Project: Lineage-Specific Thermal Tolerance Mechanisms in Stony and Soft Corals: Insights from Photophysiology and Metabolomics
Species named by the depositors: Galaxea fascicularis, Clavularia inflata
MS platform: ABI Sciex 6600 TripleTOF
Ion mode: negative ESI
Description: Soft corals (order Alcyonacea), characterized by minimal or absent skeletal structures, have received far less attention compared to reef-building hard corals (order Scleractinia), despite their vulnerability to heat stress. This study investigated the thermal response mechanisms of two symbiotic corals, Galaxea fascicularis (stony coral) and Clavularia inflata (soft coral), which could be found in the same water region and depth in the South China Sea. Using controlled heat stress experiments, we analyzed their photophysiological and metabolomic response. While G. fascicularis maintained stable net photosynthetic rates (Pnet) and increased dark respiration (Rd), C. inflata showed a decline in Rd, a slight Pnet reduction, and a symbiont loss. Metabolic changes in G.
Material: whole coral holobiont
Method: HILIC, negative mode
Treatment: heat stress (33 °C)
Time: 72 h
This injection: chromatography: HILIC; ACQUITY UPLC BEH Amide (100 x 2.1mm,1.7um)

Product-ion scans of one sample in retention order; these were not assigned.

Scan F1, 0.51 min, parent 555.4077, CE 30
peak	mass	INTENSITY
1	555.4103	999
2	553.6526	8
3	475.3493	5
4	369.1976	5
5	273.1525	43

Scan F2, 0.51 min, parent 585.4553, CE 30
peak	mass	INTENSITY
1	585.4558	999
2	555.4266	7
3	555.4076	14
4	301.1840	17
5	281.1438	9
6	255.2301	9

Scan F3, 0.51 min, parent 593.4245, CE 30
peak	mass	INTENSITY
1	593.4259	999
2	337.1821	7
3	309.1530	7

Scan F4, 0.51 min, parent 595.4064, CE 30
peak	mass	INTENSITY
1	595.4081	999
2	593.5156	6
3	593.4329	14
4	339.1640	20

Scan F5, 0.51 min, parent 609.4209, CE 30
peak	mass	INTENSITY
1	609.4237	999
2	353.1781	8
3	325.1488	7

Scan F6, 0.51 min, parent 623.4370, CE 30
peak	mass	INTENSITY
1	623.4368	999
2	609.4265	9
3	339.1633	14

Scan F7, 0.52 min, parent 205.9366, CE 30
peak	mass	INTENSITY
1	57.9769	999

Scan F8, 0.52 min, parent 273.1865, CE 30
peak	mass	INTENSITY
1	133.0305	551
2	96.9614	999
3	59.0145	734
4	57.9801	182

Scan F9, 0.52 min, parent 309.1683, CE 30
peak	mass	INTENSITY
1	251.0907	47
2	224.0496	64
3	210.0356	65
4	209.0248	43
5	195.0074	48
6	184.0194	64
7	183.0118	133
8	96.9594	999

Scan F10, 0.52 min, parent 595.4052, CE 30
peak	mass	INTENSITY
1	595.4075	999
2	339.1641	23

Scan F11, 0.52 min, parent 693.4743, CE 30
peak	mass	INTENSITY
1	59.0145	999

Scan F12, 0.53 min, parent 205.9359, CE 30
peak	mass	INTENSITY
1	80.9659	176
2	57.9770	999

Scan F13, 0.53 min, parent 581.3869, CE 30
peak	mass	INTENSITY
1	581.3927	999
2	325.1488	28
3	251.2016	15

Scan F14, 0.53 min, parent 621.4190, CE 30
peak	mass	INTENSITY
1	621.4230	999
2	581.3920	22
3	275.2018	13
4	59.0141	27

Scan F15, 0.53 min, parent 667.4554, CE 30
peak	mass	INTENSITY
1	301.2181	44
2	277.2149	53
3	276.2046	55
4	275.1966	47
5	59.0142	999

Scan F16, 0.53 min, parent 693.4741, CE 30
peak	mass	INTENSITY
1	59.0143	999

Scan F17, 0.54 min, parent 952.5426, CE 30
peak	mass	INTENSITY
1	892.5405	999
2	57.9764	851

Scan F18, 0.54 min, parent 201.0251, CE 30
peak	mass	INTENSITY
1	59.0157	999
2	57.9771	41

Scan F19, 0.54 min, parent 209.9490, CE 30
peak	mass	INTENSITY
1	61.9892	999

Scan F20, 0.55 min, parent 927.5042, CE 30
peak	mass	INTENSITY
1	927.5117	999

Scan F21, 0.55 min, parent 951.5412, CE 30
peak	mass	INTENSITY
1	951.5499	999
2	948.5196	6
3	891.5348	12
4	541.2103	7
5	57.9770	16

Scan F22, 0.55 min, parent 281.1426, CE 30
peak	mass	INTENSITY
1	96.9613	999

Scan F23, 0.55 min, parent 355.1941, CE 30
peak	mass	INTENSITY
1	355.1962	999
2	184.0190	7
3	183.0103	36
4	166.9286	10
5	165.9662	8
6	164.9623	7

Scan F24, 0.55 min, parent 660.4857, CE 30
peak	mass	INTENSITY
1	660.4895	999
2	404.2487	16

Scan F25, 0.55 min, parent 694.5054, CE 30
peak	mass	INTENSITY
1	694.5110	999
2	688.5199	13
3	634.6072	5
4	410.2353	8

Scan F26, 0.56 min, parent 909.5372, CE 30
peak	mass	INTENSITY
1	909.5453	999
2	891.5312	86
3	694.5103	34
4	613.2316	50
5	541.2101	522

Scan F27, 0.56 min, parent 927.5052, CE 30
peak	mass	INTENSITY
1	927.5131	999

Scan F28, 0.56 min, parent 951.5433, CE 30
peak	mass	INTENSITY
1	951.5486	999
2	948.5172	6
3	891.5326	13
4	541.2104	7
5	57.9769	13

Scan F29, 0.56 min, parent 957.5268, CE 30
peak	mass	INTENSITY
1	957.5298	999
2	951.5563	821

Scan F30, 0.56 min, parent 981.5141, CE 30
peak	mass	INTENSITY
1	981.5192	999
2	921.5043	30

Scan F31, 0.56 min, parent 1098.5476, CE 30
peak	mass	INTENSITY
1	1098.5553	999
2	909.5379	46
3	541.2114	10
4	206.0126	233
5	159.9698	22
6	80.9651	36

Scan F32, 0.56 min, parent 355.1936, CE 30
peak	mass	INTENSITY
1	355.1960	999
2	183.0119	48

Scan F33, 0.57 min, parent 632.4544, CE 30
peak	mass	INTENSITY
1	632.4581	999
2	630.4423	5
3	348.1861	21

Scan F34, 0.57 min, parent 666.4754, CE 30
peak	mass	INTENSITY
1	666.4790	999
2	410.2379	19

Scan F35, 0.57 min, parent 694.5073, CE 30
peak	mass	INTENSITY
1	694.5112	999
2	689.5198	6
3	634.6080	37
4	410.2358	9

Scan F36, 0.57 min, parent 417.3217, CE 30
peak	mass	INTENSITY
1	59.0159	999

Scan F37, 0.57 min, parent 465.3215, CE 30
peak	mass	INTENSITY
1	59.0147	999

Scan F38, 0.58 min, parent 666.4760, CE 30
peak	mass	INTENSITY
1	666.4824	999
2	410.2386	17

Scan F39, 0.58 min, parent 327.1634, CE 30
peak	mass	INTENSITY
1	184.0236	57
2	183.0143	999

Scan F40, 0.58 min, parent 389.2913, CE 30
peak	mass	INTENSITY
1	59.0169	999

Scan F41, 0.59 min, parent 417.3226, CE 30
peak	mass	INTENSITY
1	59.0174	999

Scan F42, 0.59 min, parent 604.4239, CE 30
peak	mass	INTENSITY
1	604.4286	999
2	534.4935	85
3	348.1853	44

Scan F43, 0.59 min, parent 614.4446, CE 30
peak	mass	INTENSITY
1	614.4493	999
2	358.2067	19
3	330.1747	10

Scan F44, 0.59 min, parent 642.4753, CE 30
peak	mass	INTENSITY
1	642.4806	999
2	614.4471	10
3	388.2513	9
4	386.2379	6

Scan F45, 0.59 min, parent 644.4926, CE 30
peak	mass	INTENSITY
1	644.5020	999
2	642.4579	8
3	388.2531	27

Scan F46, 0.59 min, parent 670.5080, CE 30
peak	mass	INTENSITY
1	670.5115	999
2	644.5002	69
3	388.2540	19

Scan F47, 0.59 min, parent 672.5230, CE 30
peak	mass	INTENSITY
1	672.5274	999
2	670.5181	10
3	388.2547	13

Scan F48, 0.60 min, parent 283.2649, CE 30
peak	mass	INTENSITY
1	283.2664	999
2	265.2546	9
3	59.0143	25

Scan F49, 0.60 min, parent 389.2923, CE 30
peak	mass	INTENSITY
1	59.0169	999

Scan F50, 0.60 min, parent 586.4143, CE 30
peak	mass	INTENSITY
1	586.4178	999
2	330.1735	52

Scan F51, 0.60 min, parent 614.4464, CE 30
peak	mass	INTENSITY
1	614.4492	999
2	586.4166	6
3	358.2067	19
4	330.1738	9

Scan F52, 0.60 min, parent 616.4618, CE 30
peak	mass	INTENSITY
1	616.4631	999
2	614.4472	5
3	360.2208	21

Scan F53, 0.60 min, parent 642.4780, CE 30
peak	mass	INTENSITY
1	642.4798	999
2	616.4659	18
3	388.2534	10

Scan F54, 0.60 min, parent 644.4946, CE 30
peak	mass	INTENSITY
1	644.5028	999
2	642.4662	7
3	388.2540	21

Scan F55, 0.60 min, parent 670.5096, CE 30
peak	mass	INTENSITY
1	670.5117	999
2	644.4973	130
3	388.2530	18

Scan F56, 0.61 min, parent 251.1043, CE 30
peak	mass	INTENSITY
1	251.1056	69
2	236.0317	500
3	166.0089	56
4	161.0713	110
5	126.0544	999
6	108.9901	45
7	96.9665	192
8	96.9590	534
9	65.9974	511
10	50.0046	61

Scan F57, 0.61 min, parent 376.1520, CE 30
peak	mass	INTENSITY
1	126.0602	999

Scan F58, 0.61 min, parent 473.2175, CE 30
peak	mass	INTENSITY
1	59.0146	999

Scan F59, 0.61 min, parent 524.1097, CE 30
peak	mass	INTENSITY
1	399.0590	264
2	336.0704	999
3	286.0178	347
4	274.0145	971
5	211.0191	596
6	126.0535	119
7	114.9348	85
8	61.9876	83
9	59.0142	66

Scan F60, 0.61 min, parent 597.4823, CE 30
peak	mass	INTENSITY
1	588.5001	793
2	588.4344	103
3	558.4879	62
4	550.4846	70
5	537.5108	156
6	322.2745	92
7	301.2140	140
8	279.2244	69
9	271.2057	79
10	61.9887	999

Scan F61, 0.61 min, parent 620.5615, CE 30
peak	mass	INTENSITY
1	620.5667	999
2	618.5850	7
3	602.5398	8
4	593.3655	20
5	572.5325	6
6	560.4641	30
7	309.3000	7
8	304.2307	6
9	281.2802	12
10	280.2647	16

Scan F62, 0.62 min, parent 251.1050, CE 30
peak	mass	INTENSITY
1	233.1915	62
2	227.1999	51
3	179.1094	54
4	126.0557	999
5	84.0224	50
6	80.9674	49
7	66.0008	50
8	59.0136	42

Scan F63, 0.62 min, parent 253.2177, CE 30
peak	mass	INTENSITY
1	253.2166	999

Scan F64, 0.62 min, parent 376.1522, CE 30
peak	mass	INTENSITY
1	126.0595	999

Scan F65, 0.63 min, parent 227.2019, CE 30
peak	mass	INTENSITY
1	227.2037	999
2	209.1928	22
3	207.1724	12
4	59.0151	5

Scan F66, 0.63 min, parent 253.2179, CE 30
peak	mass	INTENSITY
1	253.2179	999

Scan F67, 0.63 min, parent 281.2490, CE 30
peak	mass	INTENSITY
1	281.2492	999

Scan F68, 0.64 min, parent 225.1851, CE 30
peak	mass	INTENSITY
1	225.1831	999
2	223.1510	385
3	222.9709	64
4	59.0148	165

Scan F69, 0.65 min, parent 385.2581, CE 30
peak	mass	INTENSITY
1	349.2659	471
2	317.2067	137
3	303.2291	200
4	297.1667	877
5	293.2089	324
6	265.1453	999
7	221.1559	244
8	213.1502	145
9	169.1264	145
10	139.1109	143

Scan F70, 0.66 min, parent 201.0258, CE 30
peak	mass	INTENSITY
1	59.0142	999

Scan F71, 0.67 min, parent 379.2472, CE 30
peak	mass	INTENSITY
1	379.2442	920
2	343.2313	383
3	223.1355	243
4	197.1149	228
5	195.1369	268
6	183.1013	999
7	177.1324	354
8	155.1100	221
9	139.1108	209
10	59.0150	227

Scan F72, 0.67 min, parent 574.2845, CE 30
peak	mass	INTENSITY
1	278.2220	122
2	277.2164	52
3	276.2014	63
4	61.9883	999

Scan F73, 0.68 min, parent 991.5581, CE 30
peak	mass	INTENSITY
1	991.5552	65
2	931.5392	999
3	776.5583	67
4	675.3443	58
5	673.3491	381
6	655.3345	712
7	629.3176	52
8	397.1332	225
9	379.1273	126
10	275.2000	175

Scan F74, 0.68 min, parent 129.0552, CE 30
peak	mass	INTENSITY
1	55.0191	999

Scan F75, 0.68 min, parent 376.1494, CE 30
peak	mass	INTENSITY
1	126.0556	999

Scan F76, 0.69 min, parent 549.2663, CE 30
peak	mass	INTENSITY
1	549.2717	60
2	331.2643	62
3	253.2753	54
4	253.2157	999
5	253.0892	74
6	61.9878	50

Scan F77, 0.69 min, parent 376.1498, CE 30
peak	mass	INTENSITY
1	126.0559	999

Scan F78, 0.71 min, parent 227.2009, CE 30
peak	mass	INTENSITY
1	227.2014	999
2	59.0143	50

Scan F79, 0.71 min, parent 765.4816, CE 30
peak	mass	INTENSITY
1	765.4854	999
2	253.0906	9

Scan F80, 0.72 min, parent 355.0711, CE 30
peak	mass	INTENSITY
1	337.2326	58
2	328.0598	57
3	319.2270	506
4	310.0512	342
5	256.0378	84
6	253.2230	84
7	240.0456	999
8	239.0484	49
9	169.0409	266

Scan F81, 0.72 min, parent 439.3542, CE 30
peak	mass	INTENSITY
1	439.3565	999
2	395.3581	31
3	365.2690	29
4	347.2526	51
5	321.2326	28
6	301.2171	21
7	281.2541	54
8	277.2142	41
9	265.2206	20
10	253.2196	149

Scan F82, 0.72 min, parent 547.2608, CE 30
peak	mass	INTENSITY
1	503.2348	151
2	439.3550	212
3	275.1980	187
4	253.0906	161
5	251.1966	999

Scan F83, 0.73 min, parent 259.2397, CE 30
peak	mass	INTENSITY
1	71.0129	999
2	59.0149	911

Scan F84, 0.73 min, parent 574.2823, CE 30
peak	mass	INTENSITY
1	332.2883	44
2	278.2207	55
3	277.2124	77
4	61.9888	999

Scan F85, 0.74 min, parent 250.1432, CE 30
peak	mass	INTENSITY
1	250.1459	999
2	125.0452	38
3	61.9884	79
4	59.0144	13

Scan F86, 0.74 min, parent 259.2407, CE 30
peak	mass	INTENSITY
1	59.0146	999

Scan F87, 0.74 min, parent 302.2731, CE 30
peak	mass	INTENSITY
1	159.0149	107
2	136.1244	99
3	127.9837	383
4	61.9895	999
5	59.0143	942
6	44.9979	57

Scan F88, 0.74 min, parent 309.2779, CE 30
peak	mass	INTENSITY
1	309.2808	999
2	227.2051	30
3	227.1965	79
4	129.0548	30
5	61.9881	225

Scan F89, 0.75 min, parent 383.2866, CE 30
peak	mass	INTENSITY
1	383.2890	61
2	365.2667	91
3	347.2568	999

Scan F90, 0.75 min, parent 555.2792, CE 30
peak	mass	INTENSITY
1	555.2837	999
2	225.0068	5

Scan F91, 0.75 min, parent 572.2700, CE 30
peak	mass	INTENSITY
1	555.2919	153
2	276.2049	999
3	275.2017	869
4	254.0937	92
5	253.0888	129
6	61.9887	955

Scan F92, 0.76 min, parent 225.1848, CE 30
peak	mass	INTENSITY
1	225.1817	999
2	161.0422	169
3	149.0060	488
4	71.0170	337
5	69.0366	221
6	61.9922	524
7	59.0176	819
8	59.0126	460
9	57.0379	302

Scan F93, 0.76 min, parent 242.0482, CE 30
peak	mass	INTENSITY
1	124.0113	41
2	61.9889	999

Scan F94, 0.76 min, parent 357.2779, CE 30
peak	mass	INTENSITY
1	357.2747	999
2	242.0406	80
3	221.1518	152
4	133.0702	39
5	112.0425	36
6	85.0276	63
7	59.0181	79
8	59.0117	170

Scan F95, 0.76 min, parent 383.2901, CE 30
peak	mass	INTENSITY
1	365.2700	95
2	347.2563	999

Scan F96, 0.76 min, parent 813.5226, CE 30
peak	mass	INTENSITY
1	813.5116	86
2	753.5436	67
3	752.5602	253
4	739.5084	575
5	303.2329	999
6	301.2144	118
7	275.2021	91
8	273.1864	100
9	253.0916	103
10	61.9903	71

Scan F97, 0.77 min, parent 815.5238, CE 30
peak	mass	INTENSITY
1	815.5250	50
2	741.5172	280
3	740.5098	48
4	305.2499	51
5	304.2292	58
6	303.2319	999
7	275.2003	103

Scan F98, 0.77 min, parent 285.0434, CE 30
peak	mass	INTENSITY
1	197.0241	47
2	195.0117	341
3	151.0295	248
4	141.0046	100
5	96.9602	999
6	95.0114	49
7	69.0335	63
8	59.0154	162

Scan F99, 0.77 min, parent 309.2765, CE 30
peak	mass	INTENSITY
1	309.2772	999
2	227.2048	16
3	96.9566	8
4	61.9887	119

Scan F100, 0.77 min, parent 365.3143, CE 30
peak	mass	INTENSITY
1	347.2561	999
2	305.2493	111
3	303.2319	109
